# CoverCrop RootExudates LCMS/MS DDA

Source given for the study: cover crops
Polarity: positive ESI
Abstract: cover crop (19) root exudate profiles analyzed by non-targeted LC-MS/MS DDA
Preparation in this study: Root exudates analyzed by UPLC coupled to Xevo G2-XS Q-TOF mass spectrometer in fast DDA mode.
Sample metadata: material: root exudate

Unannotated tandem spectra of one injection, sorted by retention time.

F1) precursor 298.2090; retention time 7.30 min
peak_list <- data.frame(mz = c(83.0840, 93.0714, 107.0860, 135.1178, 145.1034, 152.1435, 153.1283, 153.1454, 180.1388, 181.1408),
  intensity = c(3, 7, 10, 19, 4, 100, 4, 4, 60, 4))

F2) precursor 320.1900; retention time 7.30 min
peak_list <- data.frame(mz = c(122.0255, 135.1228, 159.1233, 195.1044, 197.0871, 211.0896, 222.1534, 239.1791, 247.2160, 261.1366, 263.1669, 276.1418, 276.2409, 302.2029),
  intensity = c(51, 99, 56, 57, 60, 44, 51, 49, 55, 63, 45, 100, 45, 68))

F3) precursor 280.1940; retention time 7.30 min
peak_list <- data.frame(mz = c(93.0675, 97.0667, 107.0891, 110.1072, 117.0806, 135.1187, 152.1447, 153.1253, 174.0507, 201.0435, 201.0526, 202.0518, 222.1248, 265.1812),
  intensity = c(17, 12, 53, 13, 11, 41, 98, 13, 12, 18, 29, 100, 11, 19))

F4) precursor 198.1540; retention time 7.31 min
peak_list <- data.frame(mz = c(72.0903, 74.0542, 88.0762, 105.0732, 116.1088, 116.9614, 116.9747, 128.0593, 128.0710, 129.0787, 141.0750, 142.0958, 169.0801, 183.1071),
  intensity = c(5, 7, 13, 5, 100, 7, 7, 7, 10, 5, 24, 6, 5, 8))

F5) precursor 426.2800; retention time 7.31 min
peak_list <- data.frame(mz = c(59.0529, 101.0617, 120.0822, 135.0818, 227.1830, 228.1968, 244.1059, 254.2150, 300.0605, 326.1831, 341.1381, 345.1959, 385.1468, 387.1686),
  intensity = c(11, 100, 10, 7, 7, 6, 6, 4, 5, 22, 6, 7, 13, 6))

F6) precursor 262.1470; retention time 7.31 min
peak_list <- data.frame(mz = c(97.0004, 133.1053, 135.0754, 137.0687, 190.0736, 202.1274, 204.0879, 206.0806, 213.1593, 219.0914, 244.1355, 244.1573, 246.1147, 247.1213),
  intensity = c(17, 15, 16, 19, 17, 14, 39, 17, 23, 14, 14, 22, 100, 71))

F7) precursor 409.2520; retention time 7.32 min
peak_list <- data.frame(mz = c(101.0591, 101.0660, 142.1317, 148.1959, 150.1248, 189.0992, 208.0665, 213.0688, 292.1657, 323.0615, 334.2096, 369.1724, 379.2299, 409.2523),
  intensity = c(100, 38, 17, 16, 11, 13, 10, 10, 9, 10, 19, 18, 10, 10))

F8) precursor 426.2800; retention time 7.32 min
peak_list <- data.frame(mz = c(101.0596, 131.0858, 147.1167, 209.1948, 221.1619, 300.0598, 326.1723, 326.1877, 343.9953, 368.2440, 385.1501, 386.1356, 386.1867, 391.1999),
  intensity = c(100, 8, 5, 6, 6, 6, 6, 6, 5, 6, 8, 6, 11, 6))

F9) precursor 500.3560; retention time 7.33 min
peak_list <- data.frame(mz = c(98.1042, 117.0914, 138.0924, 152.1072, 152.1153, 156.1017, 157.0864, 231.1241, 233.1741, 238.1793, 245.1412, 252.1946, 262.1801, 337.0857),
  intensity = c(10, 79, 100, 79, 21, 31, 17, 18, 17, 70, 24, 47, 81, 12))

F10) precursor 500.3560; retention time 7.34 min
peak_list <- data.frame(mz = c(117.0903, 138.0925, 152.1067, 156.1061, 175.1348, 213.1155, 227.1286, 231.1264, 238.1852, 245.1427, 252.1967, 262.1749, 312.2126, 482.3214),
  intensity = c(46, 42, 100, 10, 11, 13, 10, 18, 35, 7, 37, 9, 8, 7))

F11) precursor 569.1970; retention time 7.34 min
peak_list <- data.frame(mz = c(149.0234, 207.0700, 247.0688, 265.1056, 265.1204, 310.1216, 345.1434, 346.1321, 346.1543, 348.0546, 363.1445, 363.1636, 453.1212, 511.1669),
  intensity = c(11, 12, 13, 14, 5, 4, 100, 7, 6, 5, 7, 8, 6, 4))

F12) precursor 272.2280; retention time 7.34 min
peak_list <- data.frame(mz = c(58.0685, 92.0537, 104.0707, 105.0687, 119.0855, 148.0439, 157.1056, 160.1162, 174.0163, 190.0894, 214.1650, 228.1774, 231.0924, 254.1876),
  intensity = c(96, 8, 100, 10, 13, 16, 10, 9, 19, 11, 12, 10, 10, 9))

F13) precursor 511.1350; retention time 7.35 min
peak_list <- data.frame(mz = c(149.0235, 189.0542, 207.0585, 207.0719, 265.1089, 266.1071, 453.1063, 453.1314, 454.1260),
  intensity = c(6, 4, 6, 9, 100, 11, 6, 3, 4))

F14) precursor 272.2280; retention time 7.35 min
peak_list <- data.frame(mz = c(71.0835, 104.0705, 119.0935, 123.0129, 129.0691, 131.0250, 144.0565, 174.0207, 227.1591, 228.0885, 230.1427, 230.1639, 254.1038, 254.1887),
  intensity = c(7, 100, 8, 9, 9, 6, 7, 42, 12, 6, 8, 9, 6, 9))

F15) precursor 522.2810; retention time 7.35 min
peak_list <- data.frame(mz = c(215.0936, 229.0464, 229.0584, 253.1099, 278.1721, 279.1100, 292.1895, 292.2101, 293.1992, 335.2256, 348.2076, 348.2281, 478.1263, 485.2149),
  intensity = c(6, 7, 6, 5, 30, 6, 100, 6, 14, 5, 21, 33, 7, 10))

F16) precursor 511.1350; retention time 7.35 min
peak_list <- data.frame(mz = c(149.0245, 207.0621, 207.0722, 265.1074, 266.1137, 453.1213),
  intensity = c(3, 7, 5, 100, 10, 7))

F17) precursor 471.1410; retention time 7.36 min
peak_list <- data.frame(mz = c(149.0235, 150.0294, 189.0557, 190.0588, 207.0651, 208.0680, 247.0974, 265.1087, 297.0399, 298.0493, 339.0873, 355.0814, 356.0852, 413.1259),
  intensity = c(78, 8, 99, 5, 69, 4, 15, 15, 94, 9, 13, 100, 13, 14))

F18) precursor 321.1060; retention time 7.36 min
peak_list <- data.frame(mz = c(94.0683, 140.0363, 155.0891, 187.0706, 198.0917, 205.0984, 205.1095, 221.1850, 263.1614, 276.1350, 279.1362, 285.1566, 285.1690, 286.1624),
  intensity = c(16, 35, 23, 17, 16, 31, 23, 17, 86, 25, 22, 100, 36, 31))

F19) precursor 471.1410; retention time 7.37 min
peak_list <- data.frame(mz = c(149.0235, 171.0423, 189.0542, 190.0603, 207.0656, 208.0701, 247.0961, 265.1083, 297.0399, 298.0434, 339.0899, 355.0815, 356.0860, 413.1222),
  intensity = c(73, 5, 84, 6, 70, 6, 18, 11, 87, 10, 10, 100, 12, 14))

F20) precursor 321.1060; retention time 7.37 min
peak_list <- data.frame(mz = c(135.1126, 143.0752, 159.1103, 205.0938, 207.0808, 240.1754, 263.1468, 263.1584, 263.1685, 277.0761, 277.2227, 285.1579, 286.1717, 304.2059),
  intensity = c(7, 9, 7, 7, 7, 10, 12, 9, 10, 13, 7, 100, 37, 14))

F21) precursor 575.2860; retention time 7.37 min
peak_list <- data.frame(mz = c(125.0623, 171.1042, 199.0937, 227.1269, 228.1390, 351.1905, 387.1912, 387.2079, 397.2200, 415.2344, 427.2312, 539.2858, 558.3010, 575.2923),
  intensity = c(21, 46, 21, 100, 17, 11, 18, 55, 21, 29, 13, 25, 20, 15))

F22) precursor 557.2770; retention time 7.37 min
peak_list <- data.frame(mz = c(83.0898, 97.0312, 125.0570, 125.0630, 171.1003, 217.1212, 227.1311, 245.1282, 245.1475, 291.1861, 379.2021, 397.2168, 528.7812, 540.3055),
  intensity = c(33, 21, 22, 19, 29, 23, 100, 26, 48, 21, 28, 37, 34, 21))

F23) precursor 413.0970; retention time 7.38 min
peak_list <- data.frame(mz = c(121.1080, 149.0236, 162.0947, 189.0488, 189.0556, 190.0675, 207.0694, 297.0406, 298.0445, 303.0510, 332.2122, 355.0800, 368.1796, 373.2027),
  intensity = c(5, 79, 5, 14, 37, 7, 29, 100, 11, 4, 5, 14, 6, 6))

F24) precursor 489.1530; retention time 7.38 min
peak_list <- data.frame(mz = c(149.0244, 189.0472, 189.0576, 207.0664, 207.0768, 208.0660, 247.0978, 265.1095, 297.0404, 355.0904, 356.0893, 413.1248, 471.1607, 479.8228),
  intensity = c(66, 23, 82, 68, 33, 22, 22, 100, 77, 21, 17, 86, 34, 16))

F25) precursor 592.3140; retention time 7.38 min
peak_list <- data.frame(mz = c(225.1107, 227.1290, 227.1400, 245.1396, 351.1801, 387.1953, 387.2083, 397.2296, 415.2232, 415.2359, 522.2898, 539.2846, 558.2844, 558.3347),
  intensity = c(19, 100, 30, 29, 38, 29, 35, 39, 29, 49, 19, 27, 33, 55))

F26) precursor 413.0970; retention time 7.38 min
peak_list <- data.frame(mz = c(149.0161, 149.0245, 150.0215, 189.0530, 204.1621, 207.0640, 207.0739, 297.0394, 298.0473, 355.0778, 355.0919, 372.2743, 372.3187, 373.2022),
  intensity = c(18, 85, 11, 45, 17, 23, 13, 100, 11, 24, 12, 11, 11, 13))

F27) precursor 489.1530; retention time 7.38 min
peak_list <- data.frame(mz = c(109.1092, 115.0770, 149.0233, 171.0532, 189.0543, 207.0643, 265.1092, 297.0376, 297.0479, 355.0768, 355.0893, 472.1823, 473.1346, 484.5566),
  intensity = c(18, 20, 47, 23, 65, 100, 91, 18, 26, 70, 59, 19, 18, 33))

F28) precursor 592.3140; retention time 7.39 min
peak_list <- data.frame(mz = c(171.1062, 213.0617, 227.1233, 256.0970, 270.1356, 387.1987, 387.2141, 397.2208, 398.2387, 415.2303, 539.2708, 539.2895, 574.3834, 575.3084),
  intensity = c(38, 18, 72, 32, 26, 100, 26, 61, 21, 29, 20, 20, 27, 22))

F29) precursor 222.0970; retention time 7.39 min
peak_list <- data.frame(mz = c(163.0469, 166.0791, 190.0754, 191.0834, 206.0995, 207.1032, 208.1092, 208.1169),
  intensity = c(5, 8, 6, 6, 22, 100, 6, 5))

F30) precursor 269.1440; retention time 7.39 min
peak_list <- data.frame(mz = c(95.0828, 107.0835, 109.1007, 121.1019, 123.0795, 123.1187, 137.1004, 149.1004, 163.1555, 181.1606, 198.0908, 208.1308, 227.1701, 255.2005),
  intensity = c(31, 70, 60, 89, 38, 30, 100, 31, 33, 60, 50, 31, 40, 51))

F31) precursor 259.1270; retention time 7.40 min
peak_list <- data.frame(mz = c(81.0696, 98.0975, 99.0988, 100.1141, 119.0935, 134.0733, 134.0794, 136.9247, 143.1216, 159.1230, 171.1135, 177.0842, 227.0784, 243.0758),
  intensity = c(12, 100, 6, 12, 10, 53, 15, 12, 7, 9, 7, 16, 8, 9))

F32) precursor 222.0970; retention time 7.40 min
peak_list <- data.frame(mz = c(131.0865, 137.1040, 166.0742, 179.0831, 181.1042, 191.0733, 192.0808, 194.0984, 206.0937, 206.1063, 207.1045, 208.1181, 220.1103, 220.1256),
  intensity = c(4, 4, 9, 11, 5, 6, 6, 9, 10, 11, 100, 8, 5, 5))

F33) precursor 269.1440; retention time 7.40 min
peak_list <- data.frame(mz = c(93.0685, 95.0858, 105.0745, 106.0794, 107.0861, 109.1032, 121.1040, 135.0888, 149.0618, 153.0947, 161.1349, 187.1396, 198.1230, 242.1664),
  intensity = c(43, 41, 15, 18, 100, 27, 45, 15, 19, 37, 19, 20, 16, 24))

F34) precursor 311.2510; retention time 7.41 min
peak_list <- data.frame(mz = c(70.0665, 85.0831, 95.0664, 95.0897, 106.0365, 112.0880, 113.0917, 149.0740, 151.0842, 168.0624, 177.1316, 212.0838, 239.0697, 265.1149),
  intensity = c(100, 5, 5, 3, 3, 43, 6, 3, 3, 5, 4, 5, 7, 4))

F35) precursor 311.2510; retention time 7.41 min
peak_list <- data.frame(mz = c(67.0601, 70.0665, 81.0714, 109.1038, 111.0907, 112.0870, 119.0911, 135.1140, 252.1099, 252.1735, 264.1533, 267.2061, 294.2203, 311.2517),
  intensity = c(8, 100, 10, 6, 6, 69, 8, 7, 8, 7, 6, 9, 8, 14))

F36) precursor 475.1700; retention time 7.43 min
peak_list <- data.frame(mz = c(121.0686, 207.0686, 225.1019, 229.0452, 231.1008, 250.9824, 251.1237, 251.1316, 265.1106, 352.2267, 372.7957, 394.2219, 446.2690, 457.3139),
  intensity = c(84, 54, 64, 66, 50, 64, 72, 59, 100, 57, 81, 59, 67, 57))

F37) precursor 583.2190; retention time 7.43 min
peak_list <- data.frame(mz = c(217.0962, 261.0758, 316.1608, 345.1423, 359.1629, 359.1800, 363.1535, 402.2345, 480.0571, 483.7924, 542.1915, 543.1477, 544.1635, 551.2157),
  intensity = c(11, 16, 10, 10, 30, 10, 10, 8, 9, 9, 12, 100, 14, 25))

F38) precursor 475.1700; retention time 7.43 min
peak_list <- data.frame(mz = c(149.0220, 153.0828, 189.0529, 229.0544, 229.2894, 251.1185, 265.1065, 285.1074, 290.1748, 299.1694, 305.1853, 425.7104, 439.2269, 457.2697),
  intensity = c(26, 24, 24, 70, 22, 29, 100, 30, 21, 21, 25, 20, 24, 24))

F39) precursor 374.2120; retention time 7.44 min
peak_list <- data.frame(mz = c(158.1123, 181.0689, 181.0750, 249.1574, 250.1526, 259.2106, 275.1344, 275.1470, 279.0607, 284.1592, 330.1788, 333.1722, 343.1592, 356.2916),
  intensity = c(12, 10, 33, 100, 10, 8, 51, 35, 11, 8, 13, 14, 9, 17))

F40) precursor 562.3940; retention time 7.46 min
peak_list <- data.frame(mz = c(177.8662, 511.2855, 528.3056, 545.2637),
  intensity = c(93, 86, 100, 93))

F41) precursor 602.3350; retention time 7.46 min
peak_list <- data.frame(mz = c(125.0990, 152.1031, 170.1193, 227.1290, 396.2392, 397.2120, 397.2324, 414.2510, 415.2346, 415.2617, 566.3267, 567.3383, 584.3511, 602.3343),
  intensity = c(16, 21, 96, 98, 36, 14, 27, 100, 33, 11, 27, 11, 12, 16))

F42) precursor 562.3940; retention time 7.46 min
peak_list <- data.frame(mz = c(182.1317, 214.1548, 319.1862, 379.2081, 500.1316, 505.3393, 522.2925, 544.2086),
  intensity = c(36, 34, 69, 100, 37, 39, 34, 38))

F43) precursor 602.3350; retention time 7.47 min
peak_list <- data.frame(mz = c(152.1076, 153.0898, 170.1182, 171.1030, 171.1204, 227.1290, 397.2051, 397.2280, 414.2466, 415.2493, 566.3191, 567.3162, 567.3367, 584.3542),
  intensity = c(16, 11, 100, 22, 13, 91, 11, 41, 94, 26, 20, 22, 14, 16))

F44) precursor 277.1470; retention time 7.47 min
peak_list <- data.frame(mz = c(111.0802, 119.0898, 145.1038, 149.0309, 171.1468, 176.0431, 176.1225, 201.0404, 201.0491, 244.1251, 260.2428, 261.1033, 262.1636, 263.0520),
  intensity = c(25, 30, 26, 100, 47, 26, 25, 30, 62, 58, 28, 28, 30, 26))

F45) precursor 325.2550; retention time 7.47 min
peak_list <- data.frame(mz = c(100.1135, 109.1063, 110.1018, 121.1038, 124.1140, 138.1271, 163.1460, 180.1748, 181.1783, 208.1704, 209.1707, 226.1780, 226.1884, 266.1617),
  intensity = c(14, 4, 6, 4, 10, 12, 10, 86, 14, 100, 9, 5, 6, 4))

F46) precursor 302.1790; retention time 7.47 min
peak_list <- data.frame(mz = c(95.0487, 125.0699, 135.1159, 155.0817, 175.0741, 214.1684, 216.0280, 220.0716, 255.2018, 258.1907, 261.2051, 264.1444, 275.2148, 284.2483),
  intensity = c(60, 61, 34, 39, 39, 57, 46, 38, 50, 44, 35, 40, 33, 100))

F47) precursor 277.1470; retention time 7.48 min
peak_list <- data.frame(mz = c(93.0719, 107.0870, 109.1095, 129.0763, 132.9048, 133.1037, 133.9117, 146.0799, 149.0211, 150.0271, 201.0456, 201.0562, 220.1110, 259.2279),
  intensity = c(20, 29, 84, 47, 24, 24, 27, 21, 39, 36, 100, 35, 27, 27))

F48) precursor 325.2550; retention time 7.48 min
peak_list <- data.frame(mz = c(98.0989, 100.1116, 121.0995, 124.1127, 138.1276, 163.1496, 180.1761, 181.1730, 181.1817, 208.1706, 209.1740, 226.1796),
  intensity = c(4, 7, 5, 4, 4, 12, 77, 7, 3, 100, 8, 3))

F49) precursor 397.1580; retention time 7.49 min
peak_list <- data.frame(mz = c(98.1036, 110.0326, 110.0394, 123.0468, 155.0866, 209.0845, 210.0890, 211.1014, 218.1353, 356.1531, 356.1678, 356.1856, 357.2075, 379.2045),
  intensity = c(5, 17, 17, 15, 3, 10, 22, 7, 6, 4, 4, 4, 100, 4))

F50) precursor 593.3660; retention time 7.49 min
peak_list <- data.frame(mz = c(261.0889, 296.0208, 314.0750, 348.1949, 365.2418, 379.1810, 406.2216, 457.1555, 457.2117, 475.2416, 486.3308, 494.2054, 557.3425, 585.3279),
  intensity = c(71, 67, 53, 76, 61, 100, 69, 86, 59, 59, 76, 53, 65, 73))

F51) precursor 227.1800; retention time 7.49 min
peak_list <- data.frame(mz = c(61.0407, 65.0406, 101.9704, 109.0985, 115.0550, 129.0712, 129.9722, 143.1194, 158.0662, 212.0513, 213.0561, 213.0685, 213.0756, 215.0993),
  intensity = c(25, 18, 19, 19, 31, 27, 31, 31, 31, 51, 100, 99, 30, 20))

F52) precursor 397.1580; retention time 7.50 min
peak_list <- data.frame(mz = c(110.0331, 123.0408, 123.0460, 185.0173, 209.0552, 209.0726, 209.0871, 210.0884, 268.2696, 269.1443, 271.2428, 357.2054, 383.2341),
  intensity = c(16, 5, 17, 6, 3, 4, 12, 17, 4, 3, 8, 100, 5))

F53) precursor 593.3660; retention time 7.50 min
peak_list <- data.frame(mz = c(135.0592, 176.0757, 252.1833, 292.1652, 366.1617, 367.1981, 385.1350, 402.1885, 413.1468, 451.0760, 455.2298, 459.2456, 473.7640, 572.2983),
  intensity = c(100, 47, 36, 64, 56, 32, 36, 38, 33, 57, 54, 38, 47, 38))

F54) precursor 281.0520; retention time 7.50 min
peak_list <- data.frame(mz = c(134.0962, 203.0540, 203.0618, 223.0381, 238.0593, 238.0668, 252.1813, 264.1793, 266.0591, 267.0699),
  intensity = c(7, 3, 4, 5, 7, 19, 3, 4, 100, 8))

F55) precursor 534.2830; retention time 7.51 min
peak_list <- data.frame(mz = c(161.0636, 192.0222, 207.0747, 209.0780, 217.1244, 263.1303, 307.1861, 320.0838, 369.2771, 406.9065, 411.1612, 433.3518, 508.7768, 517.2907),
  intensity = c(53, 66, 55, 91, 85, 85, 86, 72, 57, 74, 100, 91, 55, 59))

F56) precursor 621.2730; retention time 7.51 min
peak_list <- data.frame(mz = c(213.1455, 223.0952, 238.1785, 300.0918, 334.2083, 408.9449, 435.2050, 435.2224, 503.0530, 551.4348, 579.2937, 585.3235, 603.3339, 604.2714),
  intensity = c(39, 22, 27, 32, 32, 39, 29, 29, 37, 29, 100, 25, 29, 38))

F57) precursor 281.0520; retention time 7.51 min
peak_list <- data.frame(mz = c(85.0288, 105.0483, 196.1109, 197.9165, 198.1286, 238.0641, 239.0658, 264.1769, 266.0518, 266.0654, 267.0558, 267.0729),
  intensity = c(3, 8, 7, 3, 5, 44, 8, 4, 84, 100, 8, 4))

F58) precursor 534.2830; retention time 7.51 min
peak_list <- data.frame(mz = c(113.0593, 249.0954, 326.1609, 326.7430, 332.1734, 428.1437, 431.1204, 438.1771, 441.0161, 447.0877, 494.2103, 506.2546, 511.8419, 527.2849),
  intensity = c(42, 52, 36, 100, 34, 33, 40, 33, 37, 51, 47, 34, 36, 40))

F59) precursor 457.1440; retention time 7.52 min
peak_list <- data.frame(mz = c(177.0898, 235.0598, 237.1236, 241.1537, 265.1080, 274.1918, 307.1472, 307.1612, 351.1426, 352.1490, 367.2476, 371.0405, 404.1716, 421.2574),
  intensity = c(8, 4, 14, 5, 9, 6, 27, 8, 100, 12, 4, 6, 6, 5))

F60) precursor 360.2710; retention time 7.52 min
peak_list <- data.frame(mz = c(165.1377, 179.1106, 179.1206, 180.0769, 191.1429, 196.1424, 197.1491, 232.1413, 261.2007, 278.2278, 279.2377, 301.1501, 324.2030, 343.2877),
  intensity = c(6, 19, 100, 14, 7, 10, 7, 7, 7, 16, 6, 8, 5, 6))
